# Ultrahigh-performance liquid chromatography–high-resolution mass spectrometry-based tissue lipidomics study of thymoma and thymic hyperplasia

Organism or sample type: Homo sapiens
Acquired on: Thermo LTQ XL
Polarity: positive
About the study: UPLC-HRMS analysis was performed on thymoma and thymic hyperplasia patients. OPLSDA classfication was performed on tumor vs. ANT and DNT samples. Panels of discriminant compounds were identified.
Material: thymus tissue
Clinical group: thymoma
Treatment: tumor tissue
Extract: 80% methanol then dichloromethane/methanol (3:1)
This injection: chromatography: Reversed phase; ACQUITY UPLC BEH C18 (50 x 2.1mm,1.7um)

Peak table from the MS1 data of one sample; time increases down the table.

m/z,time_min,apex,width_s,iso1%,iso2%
812.542,4.61,1.8e4,10,43,-
697.524,4.61,1.7e4,8,40,-
428.365,4.62,5.9e4,12,-,-
888.573,4.62,1.8e4,11,66,-
745.505,4.62,1.6e4,6,37,-
384.335,4.62,1.5e4,18,-,-
443.351,4.64,4.0e4,10,16,-
447.383,4.66,4.0e4,9,24,-
864.573,4.66,2.8e4,10,42,13
675.518,4.66,2.3e4,8,41,-
427.357,4.66,1.4e4,13,-,-
926.574,4.67,1.9e4,8,62,25
678.507,4.69,9.6e4,9,28,5
840.573,4.71,3.3e4,15,54,-
701.524,4.76,1.5e4,8,65,-
814.560,4.79,9.9e4,9,36,8
723.540,4.79,1.4e4,8,31,-
812.522,4.81,1.3e4,9,45,-
728.522,4.82,5.9e4,10,35,9
701.538,4.82,1.6e4,7,-,-
764.542,4.87,1.4e4,9,45,-
594.485,4.89,2.3e4,19,32,-
584.560,4.89,1.9e4,10,25,-
103.111,4.90,3.4e4,138,-,-
900.560,4.92,1.3e5,9,38,10
675.675,4.97,2.9e4,13,43,-
767.686,4.97,2.9e4,18,42,-
384.357,4.97,2.1e4,38,-,-
412.378,4.97,2.0e4,69,-,-
726.530,4.98,8.8e4,6,31,-
1170.747,4.98,7.8e4,6,58,22
128.194,4.98,5.0e4,5,-,-
128.305,4.98,2.2e4,5,-,-
384.337,4.98,2.0e4,15,37,-
198.225,5.01,1.6e4,12,-,-
890.589,5.01,1.5e4,13,63,-
116.143,5.03,3.9e4,6,-,-
840.589,5.03,2.1e4,8,46,17
780.592,5.05,3.2e4,8,52,-
774.564,5.05,3.1e4,8,50,-
701.592,5.05,1.8e4,5,-,-
540.498,5.05,1.7e4,9,-,-
701.531,5.05,1.6e4,8,38,-
672.541,5.06,3.7e4,6,39,-
880.583,5.06,3.1e4,8,51,24
780.518,5.06,2.7e4,9,-,-
338.333,5.06,2.1e4,18,20,-
780.614,5.06,1.4e4,6,-,-
382.332,5.08,2.9e4,20,-,-
200.092,5.08,1.6e4,10,-,-
727.574,5.08,1.5e4,13,-,-
336.326,5.08,1.4e4,27,-,-
781.584,5.08,1.3e4,12,-,-
694.522,5.09,3.8e4,5,33,-
780.525,5.09,2.4e4,13,-,-
148.060,5.11,2.4e4,8,-,-
1175.700,5.11,1.7e4,16,97,-
231.971,5.11,1.3e4,10,-,-
311.014,5.12,1.2e5,12,5,-
250.956,5.12,5.6e4,9,-,-
428.388,5.12,3.4e4,8,26,-
355.368,5.12,2.6e4,8,26,-
200.093,5.12,2.0e4,7,-,-
415.356,5.12,2.0e4,6,-,-
259.966,5.12,2.0e4,6,-,-
283.019,5.12,1.6e4,8,-,-
746.511,5.12,1.3e4,10,-,-
265.008,5.12,1.3e4,7,-,-
677.559,5.14,7.3e4,8,42,-
102.091,5.14,5.8e4,148,-,-
814.557,5.14,4.4e4,10,52,-
792.553,5.14,2.9e4,10,58,-
386.377,5.14,2.6e4,6,-,-
223.149,5.14,2.0e4,14,-,-
251.144,5.14,1.8e4,7,-,-
712.490,5.14,1.5e4,6,-,-
438.346,5.14,1.5e4,10,-,-
105.042,5.15,1.0e5,8,-,-
433.367,5.15,6.8e4,7,24,-
198.226,5.15,3.7e4,10,-,-
434.323,5.15,2.2e4,13,-,-
808.510,5.15,1.6e4,12,-,-
1168.821,5.15,1.4e4,4,115,-
807.599,5.17,8.4e4,11,27,-
422.762,5.17,7.8e4,4,36,-
505.759,5.17,2.9e4,5,44,-
922.547,5.17,2.7e4,8,59,-
834.526,5.17,2.3e4,7,57,-
1156.815,5.17,1.7e4,4,-,-
134.044,5.17,1.6e4,11,-,-
273.494,5.17,1.6e4,14,-,-
806.241,5.17,1.5e4,4,148,-
850.534,5.17,1.3e4,5,114,-
422.303,5.18,1.2e5,11,17,5
861.546,5.18,5.2e4,4,105,-
875.544,5.18,4.9e4,4,76,-
844.523,5.18,4.9e4,7,49,-
201.645,5.18,4.1e4,12,14,-
360.323,5.18,3.1e4,10,-,-
990.524,5.18,2.6e4,7,52,-
837.041,5.18,2.3e4,4,-,-
806.301,5.18,2.3e4,8,225,-
489.751,5.18,2.1e4,4,-,-
962.530,5.18,2.1e4,6,91,-
201.896,5.18,2.0e4,12,-,-
698.556,5.18,1.5e4,7,-,-
338.328,5.18,1.4e4,21,-,-
503.749,5.18,1.4e4,5,-,-
802.538,5.18,1.3e4,8,-,-
806.277,5.18,1.3e4,10,117,-
778.537,5.20,4.4e4,6,33,-
200.095,5.20,2.5e4,12,-,-
807.632,5.20,2.4e4,9,54,-
720.538,5.20,2.0e4,5,46,-
806.802,5.20,1.9e4,5,68,-
805.570,5.20,1.9e4,8,-,-
807.419,5.20,1.9e4,7,-,-
807.434,5.20,1.7e4,7,-,-
806.791,5.20,1.6e4,7,71,-
756.490,5.20,1.6e4,6,-,-
966.383,5.20,1.5e4,10,-,-
752.520,5.20,1.4e4,11,-,-
806.898,5.20,1.4e4,4,57,-
806.325,5.20,1.4e4,9,136,-
841.549,5.20,1.3e4,5,-,-
806.257,5.20,1.3e4,6,123,-
756.613,5.20,1.2e4,14,-,-
807.533,5.21,8.6e4,9,30,-
198.227,5.21,3.7e4,12,-,-
807.516,5.21,3.6e4,9,-,-
756.519,5.21,2.2e4,8,46,-
922.536,5.21,2.2e4,7,-,-
806.309,5.21,2.1e4,9,56,-
756.600,5.21,1.4e4,8,-,-
806.503,5.23,6.7e4,11,69,-
806.647,5.23,6.4e4,11,46,17
806.675,5.23,3.7e4,11,47,-
806.729,5.23,3.0e4,10,46,-
200.097,5.23,2.6e4,24,-,-
806.413,5.23,2.4e4,9,90,-
806.402,5.23,2.1e4,5,102,-
807.669,5.23,2.1e4,10,-,-
384.337,5.23,1.6e4,6,-,-
800.377,5.23,1.6e4,32,-,-
807.707,5.23,1.5e4,13,-,-
806.333,5.23,1.5e4,9,66,-
132.102,5.24,1.1e5,86,-,-
806.666,5.24,3.8e4,13,52,28
806.471,5.24,3.3e4,13,48,-
818.566,5.24,1.5e4,7,59,-
879.569,5.24,1.4e4,10,-,-
806.856,5.24,1.3e4,8,-,-
214.090,5.24,1.3e4,7,-,-
738.507,5.26,3.2e4,13,41,-
783.562,5.27,6.0e4,8,-,-
806.501,5.27,2.3e4,17,-,-
835.592,5.27,1.6e4,10,-,-
283.283,5.27,1.4e4,8,-,-
840.573,5.29,5.7e4,12,51,16
759.563,5.29,5.4e4,28,15,-
736.585,5.29,1.3e4,5,-,-
584.561,5.30,1.0e5,9,24,5
198.220,5.30,2.8e4,6,-,-
734.569,5.30,2.3e4,20,45,-
790.575,5.30,2.2e4,8,56,-
476.409,5.30,1.3e4,14,-,-
780.581,5.33,3.3e4,26,-,-
816.573,5.33,2.7e4,10,54,22
113.107,5.33,2.7e4,11,-,-
828.610,5.33,1.5e4,7,-,-
806.429,5.35,1.3e4,5,-,-
829.613,5.35,1.3e4,5,-,-
692.522,5.36,6.7e4,8,38,-
721.586,5.36,5.7e4,6,34,-
756.579,5.36,4.0e4,27,-,-
712.526,5.36,1.6e4,9,-,-
200.099,5.38,1.9e4,10,-,-
738.544,5.38,1.5e4,9,-,-
955.513,5.38,1.3e4,15,-,-
756.591,5.41,3.4e4,22,45,-
100.288,5.41,2.6e4,5,-,-
783.552,5.42,7.8e4,4,-,-
384.336,5.42,1.9e4,25,-,-
756.598,5.44,2.1e4,3,74,-
195.896,5.44,1.3e4,11,-,-
810.599,5.45,8.5e4,13,44,12
664.527,5.45,3.7e4,12,45,-
195.645,5.45,2.7e4,13,-,-
783.505,5.45,2.1e4,9,-,-
356.352,5.45,1.4e4,6,-,-
782.597,5.47,1.1e5,13,47,18
782.643,5.47,4.6e4,9,34,-
782.524,5.47,4.2e4,11,46,-
756.525,5.47,3.3e4,29,43,-
782.621,5.47,3.1e4,19,-,-
782.683,5.47,2.5e4,8,35,-
783.644,5.47,2.1e4,8,-,-
782.436,5.47,1.8e4,8,73,-
782.427,5.48,1.6e4,7,-,-
820.523,5.48,1.3e4,8,55,-
